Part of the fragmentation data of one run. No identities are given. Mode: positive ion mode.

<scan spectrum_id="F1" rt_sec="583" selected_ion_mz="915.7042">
<mz_array>184.075 263.233 283.997 319.223 576.508 595.462 597.485 598.493 601.519 617.507 635.461 637.477 876.703 877.711 912.704 913.589 913.678 915.707</mz_array>
<intensity_array>4 2 2 6 2 2 4 4 3 2 5 6 2 2 2 2 2 100</intensity_array>
</scan>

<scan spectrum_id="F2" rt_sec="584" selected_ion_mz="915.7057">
<mz_array>184.075 261.222 283.998 317.247 319.223 596.470 597.480 598.487 599.499 601.520 617.517 619.482 635.463 636.442 637.482 638.478 913.691 915.704</mz_array>
<intensity_array>4 2 1 1 4 2 4 2 2 2 2 2 4 2 6 1 2 100</intensity_array>
</scan>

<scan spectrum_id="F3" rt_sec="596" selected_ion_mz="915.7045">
<mz_array>184.074 261.222 266.993 284.004 305.980 319.224 320.226 324.999 326.001 576.505 595.472 597.490 598.490 599.491 601.519 602.528 603.522 617.503 619.472 620.489 635.461 636.468 637.483 638.485 876.716 913.686 915.707</mz_array>
<intensity_array>2 1 1 2 1 5 1 1 1 1 2 5 2 2 1 1 1 1 2 1 4 2 4 1 1 2 100</intensity_array>
</scan>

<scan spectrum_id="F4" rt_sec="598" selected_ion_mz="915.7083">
<mz_array>133.096 135.117 184.073 261.222 263.235 283.996 301.216 305.981 319.222 320.225 324.993 575.507 595.482 597.488 598.492 599.490 601.522 619.472 620.471 635.466 636.487 637.477 638.471 639.485 875.711 876.713 913.585 915.704</mz_array>
<intensity_array>1 1 2 2 1 2 1 1 4 1 2 1 2 4 2 1 2 2 1 4 1 4 1 1 1 1 1 100</intensity_array>
</scan>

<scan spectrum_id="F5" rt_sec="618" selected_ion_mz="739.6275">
<mz_array>125.000 184.073 185.076 186.078 236.151 474.380 475.382 500.395 501.393 736.582 737.604 739.628</mz_array>
<intensity_array>2 100 26 10 4 18 5 5 2 12 3 26</intensity_array>
</scan>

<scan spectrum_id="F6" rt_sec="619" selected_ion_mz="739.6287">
<mz_array>124.999 184.073 185.077 186.077 236.149 474.378 475.383 500.393 501.398 736.581 737.594 739.628</mz_array>
<intensity_array>3 100 30 14 5 22 7 6 2 14 4 28</intensity_array>
</scan>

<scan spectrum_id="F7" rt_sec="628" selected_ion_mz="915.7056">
<mz_array>121.101 149.137 261.219 262.221 277.217 307.267 319.223 320.222 595.475 596.472 597.485 598.492 599.499 619.470 620.478 635.470 636.474 637.479 638.490 639.491 782.571 875.717 876.722 911.705 913.683 915.706</mz_array>
<intensity_array>1 1 1 1 1 1 6 1 1 1 3 3 2 3 2 3 2 5 3 1 2 2 1 1 2 100</intensity_array>
</scan>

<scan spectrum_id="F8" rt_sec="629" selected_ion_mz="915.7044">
<mz_array>184.076 261.219 319.225 320.233 335.257 336.265 595.466 596.478 597.484 598.493 599.509 600.509 619.469 635.468 636.471 637.481 638.480 782.571 877.720 912.586 912.708 913.593 913.689 915.704</mz_array>
<intensity_array>1 1 8 3 1 1 1 2 5 2 2 1 2 6 3 6 1 1 1 1 1 1 4 100</intensity_array>
</scan>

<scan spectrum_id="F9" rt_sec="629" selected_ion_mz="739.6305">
<mz_array>125.000 184.074 185.075 186.077 236.148 433.235 456.374 474.379 475.383 482.378 500.394 501.398 599.502 736.583 737.600 739.628</mz_array>
<intensity_array>2 100 22 14 6 2 3 33 10 4 10 3 2 15 4 52</intensity_array>
</scan>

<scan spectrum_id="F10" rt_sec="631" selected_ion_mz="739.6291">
<mz_array>184.074 185.076 186.077 236.148 433.238 456.367 474.380 475.382 482.384 500.395 501.396 736.579 737.485 737.588 739.629</mz_array>
<intensity_array>100 29 11 11 3 4 31 10 4 15 3 16 2 3 53</intensity_array>
</scan>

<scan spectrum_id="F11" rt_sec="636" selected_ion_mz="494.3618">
<mz_array>187.037 188.041 205.046 453.335 454.336</mz_array>
<intensity_array>100 13 3 31 10</intensity_array>
</scan>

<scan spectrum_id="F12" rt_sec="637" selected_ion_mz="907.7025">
<mz_array>184.072 286.988 305.984 333.122 333.205 595.484 597.488 598.488 627.454 651.455 652.465 903.661 904.692 905.685 907.700</mz_array>
<intensity_array>2 3 5 2 15 3 4 2 3 5 2 2 3 7 100</intensity_array>
</scan>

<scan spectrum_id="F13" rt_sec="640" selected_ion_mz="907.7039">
<mz_array>305.981 333.203 575.501 595.479 597.493 627.469 651.465 652.461 903.678 904.659 905.675 907.703</mz_array>
<intensity_array>4 6 2 2 5 3 3 2 2 3 6 100</intensity_array>
</scan>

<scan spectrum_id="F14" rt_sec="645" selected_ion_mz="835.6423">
<mz_array>221.152 261.105 261.146 262.148 555.403 575.501 576.511 577.516 579.401 580.407 599.501 782.578 833.210 835.644</mz_array>
<intensity_array>2 3 18 3 5 3 2 2 8 3 2 2 2 100</intensity_array>
</scan>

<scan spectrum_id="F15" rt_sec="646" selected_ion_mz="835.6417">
<mz_array>261.108 261.145 262.146 263.236 555.406 557.413 575.510 576.507 579.403 580.412 599.500 835.644</mz_array>
<intensity_array>2 17 4 2 4 3 2 2 9 3 2 100</intensity_array>
</scan>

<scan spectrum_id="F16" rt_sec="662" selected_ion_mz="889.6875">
<mz_array>133.100 259.206 283.021 307.261 317.209 318.210 573.483 593.454 595.478 611.462 612.473 613.481 633.461 634.450 887.669 889.692</mz_array>
<intensity_array>3 4 2 2 5 2 2 2 2 10 2 4 5 3 22 100</intensity_array>
</scan>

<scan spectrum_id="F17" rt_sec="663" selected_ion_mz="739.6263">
<mz_array>144.103 162.116 184.074 185.076 186.076 236.150 433.232 456.365 474.383 475.382 482.387 500.394 501.396 599.498 736.576 736.618 737.600 739.631</mz_array>
<intensity_array>4 3 31 4 4 18 3 10 49 19 7 28 8 4 6 6 5 100</intensity_array>
</scan>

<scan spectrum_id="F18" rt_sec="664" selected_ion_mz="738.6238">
<mz_array>144.106 184.074 185.074 186.072 236.150 433.231 456.372 459.247 474.380 475.380 482.386 500.392 501.396 599.495 601.517 735.577 736.486 736.539 736.593 738.626</mz_array>
<intensity_array>2 58 10 2 6 2 2 3 24 9 4 10 3 2 2 6 2 2 4 100</intensity_array>
</scan>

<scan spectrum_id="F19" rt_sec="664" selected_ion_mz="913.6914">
<mz_array>109.098 135.118 147.117 259.206 263.237 307.263 317.212 318.212 319.221 523.489 595.474 597.486 598.501 599.506 601.521 619.459 621.492 633.452 634.452 635.465 636.469 875.723 909.710 910.711 913.691</mz_array>
<intensity_array>1 1 1 1 2 2 15 2 2 1 3 3 2 3 2 2 2 5 2 8 3 2 3 2 100</intensity_array>
</scan>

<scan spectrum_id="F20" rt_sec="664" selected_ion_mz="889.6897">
<mz_array>259.208 277.221 317.208 318.213 573.485 595.470 597.482 598.485 611.458 612.473 613.474 633.456 634.459 849.708 887.539 887.674 889.689</mz_array>
<intensity_array>2 1 5 3 2 4 3 2 5 4 2 4 2 2 2 13 100</intensity_array>
</scan>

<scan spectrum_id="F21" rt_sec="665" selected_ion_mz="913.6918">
<mz_array>121.101 259.205 315.230 317.210 318.212 319.231 595.475 596.474 597.489 598.499 599.510 600.510 603.526 612.481 619.461 633.444 634.445 635.465 636.467 637.476 875.712 909.726 910.695 911.682 913.690</mz_array>
<intensity_array>1 1 1 16 3 1 2 1 2 1 3 1 1 1 1 6 2 8 4 3 2 2 2 1 100</intensity_array>
</scan>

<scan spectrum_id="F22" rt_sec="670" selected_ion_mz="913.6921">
<mz_array>107.085 259.206 317.209 318.211 595.474 597.487 598.487 599.506 600.509 613.472 614.488 619.465 620.477 621.483 633.449 634.463 635.463 636.469 637.477 875.731 909.713 910.725 911.724 913.691</mz_array>
<intensity_array>1 1 11 1 1 2 1 1 1 1 1 1 1 1 5 2 6 2 1 1 1 2 1 100</intensity_array>
</scan>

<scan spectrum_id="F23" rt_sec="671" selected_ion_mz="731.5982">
<mz_array>184.073 185.075 335.220 336.226 731.595</mz_array>
<intensity_array>100 3 34 5 52</intensity_array>
</scan>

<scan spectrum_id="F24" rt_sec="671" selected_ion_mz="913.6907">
<mz_array>93.070 123.118 259.208 260.211 317.210 318.214 595.478 597.485 598.491 599.502 611.474 612.471 613.481 614.485 619.473 620.474 621.487 633.451 634.454 635.463 636.467 637.475 909.713 910.718 911.722 913.691</mz_array>
<intensity_array>1 1 1 1 12 3 1 3 1 1 1 1 1 1 2 1 1 5 3 6 3 1 2 3 1 100</intensity_array>
</scan>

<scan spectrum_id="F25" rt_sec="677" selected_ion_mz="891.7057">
<mz_array>121.100 135.116 145.100 149.127 161.131 175.147 187.146 205.158 259.207 261.222 277.217 317.209 573.494 593.462 595.474 597.487 598.495 611.471 612.468 613.475 614.487 615.496 633.446 634.443 819.650 873.700 889.690 891.698</mz_array>
<intensity_array>4 5 3 5 3 2 3 3 9 2 7 7 2 3 3 38 14 16 10 17 7 3 7 3 2 3 100 32</intensity_array>
</scan>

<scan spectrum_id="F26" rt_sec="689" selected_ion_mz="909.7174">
<mz_array>95.083 147.119 259.207 277.219 278.224 307.263 317.206 335.146 335.220 336.224 337.280 575.478 597.489 598.490 611.470 613.483 629.476 630.481 633.460 635.466 653.477 654.479 655.487 906.646 906.685 906.733 907.699 909.720</mz_array>
<intensity_array>1 1 1 1 1 1 2 1 12 4 1 1 3 1 1 1 2 2 1 2 4 2 1 1 1 1 2 100</intensity_array>
</scan>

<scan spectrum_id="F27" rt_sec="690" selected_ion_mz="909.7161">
<mz_array>277.217 307.265 315.191 317.216 335.219 336.228 547.477 575.509 577.503 597.488 611.471 629.480 630.482 633.448 635.469 653.475 654.478 655.476 905.708 906.688 907.623 907.691 909.718</mz_array>
<intensity_array>1 1 1 2 9 1 1 1 1 1 1 3 1 1 1 5 2 1 1 2 1 1 100</intensity_array>
</scan>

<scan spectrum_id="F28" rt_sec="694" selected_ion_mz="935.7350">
<mz_array>335.218 653.479 655.493 656.483 931.619 931.684 932.716 933.729 935.733</mz_array>
<intensity_array>11 4 3 2 2 3 3 7 100</intensity_array>
</scan>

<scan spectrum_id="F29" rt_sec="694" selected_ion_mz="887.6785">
<mz_array>283.028 315.195 316.192 575.502 609.452 613.479 631.437 887.678</mz_array>
<intensity_array>3 9 2 5 3 3 3 100</intensity_array>
</scan>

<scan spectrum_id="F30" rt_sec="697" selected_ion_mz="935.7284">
<mz_array>335.220 336.222 653.473 655.491 931.696 932.687 933.716 935.729</mz_array>
<intensity_array>9 2 6 5 3 2 6 100</intensity_array>
</scan>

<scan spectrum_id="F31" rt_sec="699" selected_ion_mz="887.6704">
<mz_array>315.191 316.196 549.487 609.452 610.451 611.461 631.431 632.435 887.676</mz_array>
<intensity_array>13 3 3 4 3 3 4 3 100</intensity_array>
</scan>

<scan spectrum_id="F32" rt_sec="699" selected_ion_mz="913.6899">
<mz_array>315.193 316.201 335.219 336.220 575.510 615.496 633.453 634.451 635.464 653.484 909.718 910.603 910.716 911.716 913.690</mz_array>
<intensity_array>10 3 4 2 2 2 6 3 3 2 26 2 29 9 100</intensity_array>
</scan>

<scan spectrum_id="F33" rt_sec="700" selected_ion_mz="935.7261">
<mz_array>307.264 335.224 601.511 653.475 932.691 933.718 935.732</mz_array>
<intensity_array>3 6 3 4 4 11 100</intensity_array>
</scan>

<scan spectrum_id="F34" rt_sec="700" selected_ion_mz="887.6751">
<mz_array>315.195 316.200 609.451 631.441 632.441 887.676</mz_array>
<intensity_array>11 3 4 5 3 100</intensity_array>
</scan>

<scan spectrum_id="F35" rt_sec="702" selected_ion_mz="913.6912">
<mz_array>315.193 633.447 634.451 635.454 909.713 910.728 911.723 913.690</mz_array>
<intensity_array>15 8 5 3 11 8 5 100</intensity_array>
</scan>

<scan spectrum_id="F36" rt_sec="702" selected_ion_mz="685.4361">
<mz_array>683.450 685.437</mz_array>
<intensity_array>2 100</intensity_array>
</scan>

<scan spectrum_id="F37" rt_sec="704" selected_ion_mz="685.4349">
<mz_array>496.266 685.437</mz_array>
<intensity_array>1 100</intensity_array>
</scan>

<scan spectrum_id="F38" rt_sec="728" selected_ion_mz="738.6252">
<mz_array>184.072 185.078 236.148 433.234 474.380 475.383 501.394 736.633 738.623</mz_array>
<intensity_array>26 7 11 7 32 9 8 5 100</intensity_array>
</scan>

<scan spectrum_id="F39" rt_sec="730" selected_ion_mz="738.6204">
<mz_array>184.074 185.072 236.150 433.229 474.380 475.390 482.389 500.396 736.605 738.622</mz_array>
<intensity_array>16 7 7 5 21 10 4 14 8 100</intensity_array>
</scan>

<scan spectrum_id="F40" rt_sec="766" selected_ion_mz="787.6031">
<mz_array>184.073 185.078 187.036 188.038 623.564 787.601</mz_array>
<intensity_array>100 8 27 3 5 24</intensity_array>
</scan>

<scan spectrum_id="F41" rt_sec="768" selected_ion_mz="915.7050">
<mz_array>317.208 635.469 636.461 915.704</mz_array>
<intensity_array>11 7 5 100</intensity_array>
</scan>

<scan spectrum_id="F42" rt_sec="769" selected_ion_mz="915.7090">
<mz_array>317.212 621.484 635.462 637.472 915.703</mz_array>
<intensity_array>11 5 11 4 100</intensity_array>
</scan>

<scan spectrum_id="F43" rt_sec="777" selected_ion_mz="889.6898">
<mz_array>317.211 318.210 595.464 611.465 633.451 634.449 889.690</mz_array>
<intensity_array>13 4 3 10 7 3 100</intensity_array>
</scan>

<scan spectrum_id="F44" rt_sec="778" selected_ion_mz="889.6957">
<mz_array>317.208 318.209 573.487 595.475 611.464 633.438 635.460 886.718 887.544 889.691</mz_array>
<intensity_array>11 3 3 4 6 5 2 3 2 100</intensity_array>
</scan>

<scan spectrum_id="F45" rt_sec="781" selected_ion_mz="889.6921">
<mz_array>263.230 317.209 318.219 573.489 574.497 595.469 596.476 611.468 612.469 633.397 633.453 634.452 635.461 885.724 886.727 887.549 887.713 889.690</mz_array>
<intensity_array>1 10 1 1 1 3 1 4 2 1 4 4 2 1 3 1 1 100</intensity_array>
</scan>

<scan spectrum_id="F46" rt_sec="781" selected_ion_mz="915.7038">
<mz_array>135.116 317.166 317.209 318.213 601.517 621.490 633.457 634.458 635.461 636.469 637.482 638.484 639.499 911.733 912.732 913.347 913.741 915.705</mz_array>
<intensity_array>1 1 12 2 1 2 4 3 3 2 4 2 1 1 1 1 1 100</intensity_array>
</scan>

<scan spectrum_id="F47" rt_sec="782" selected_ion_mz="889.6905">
<mz_array>147.116 259.211 317.209 318.213 335.216 573.483 574.497 575.497 595.475 596.475 597.488 611.462 612.471 633.450 634.451 635.471 885.711 886.731 887.535 887.721 889.690</mz_array>
<intensity_array>1 1 11 3 1 3 2 1 4 1 1 4 2 6 3 1 2 4 1 1 100</intensity_array>
</scan>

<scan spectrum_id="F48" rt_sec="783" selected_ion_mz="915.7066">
<mz_array>317.211 318.212 595.478 599.506 600.509 601.507 621.487 622.487 623.493 633.452 634.453 635.465 637.481 638.482 782.563 911.707 912.743 913.742 915.705</mz_array>
<intensity_array>12 3 1 2 1 1 1 1 1 4 1 3 6 2 1 1 2 1 100</intensity_array>
</scan>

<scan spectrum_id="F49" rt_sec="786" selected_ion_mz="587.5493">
<mz_array>226.953 587.549</mz_array>
<intensity_array>2 100</intensity_array>
</scan>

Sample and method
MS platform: maXis
Method: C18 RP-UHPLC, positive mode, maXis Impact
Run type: blank
Data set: GFOP - Food - Plate20 fruit/veg
